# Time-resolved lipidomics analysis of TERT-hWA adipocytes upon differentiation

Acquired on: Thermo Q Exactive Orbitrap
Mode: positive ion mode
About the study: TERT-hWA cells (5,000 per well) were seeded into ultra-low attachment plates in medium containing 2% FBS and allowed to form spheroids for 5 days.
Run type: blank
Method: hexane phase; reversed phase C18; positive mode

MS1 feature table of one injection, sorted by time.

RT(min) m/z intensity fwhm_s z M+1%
18.82 253.142 4.5e4 284 - -
18.82 455.314 4.3e4 46 - -
18.82 277.142 4.1e4 27 - -
18.86 780.709 8.7e4 43 - -
18.86 480.158 4.4e4 59 - -
18.91 959.747 1.9e5 11 1 63
18.91 927.742 1.0e5 11 - -
18.91 785.664 8.7e4 24 - -
18.91 923.788 6.6e4 11 - -
18.91 538.800 6.0e4 504 - -
18.91 562.521 4.0e4 24 - -
18.95 975.721 1.5e5 11 - -
18.95 495.834 6.2e4 766 - -
18.95 274.165 3.7e4 32 - -
19.00 1133.758 9.4e4 11 - -
19.00 289.141 4.6e4 126 - -
19.00 329.158 4.4e4 105 - -
19.00 674.775 4.3e4 46 - -
19.04 1128.803 1.5e5 16 1 98
19.04 334.837 4.3e4 27 - -
19.09 541.451 5.1e4 38 - -
19.09 322.222 4.5e4 22 - -
19.09 330.300 3.8e4 19 - -
19.13 950.802 1.4e5 13 1 60
19.13 916.833 1.4e5 16 1 61
19.13 888.805 1.2e5 13 - -
19.13 955.757 8.3e4 27 1 78
19.13 886.769 5.6e4 395 - -
19.17 902.817 1.1e5 22 1 62
19.17 846.823 6.2e4 11 - -
19.17 420.969 5.1e4 76 - -
19.22 332.916 5.3e4 35 - -
19.22 332.999 4.3e4 13 - -
19.22 422.290 4.1e4 22 - -
19.27 429.319 5.5e4 329 - -
19.31 547.472 2.0e5 17 - -
19.31 883.654 1.9e5 14 1 81
19.31 1029.659 1.5e5 11 - -
19.31 936.822 1.5e5 14 - -
19.31 961.666 1.3e5 14 1 88
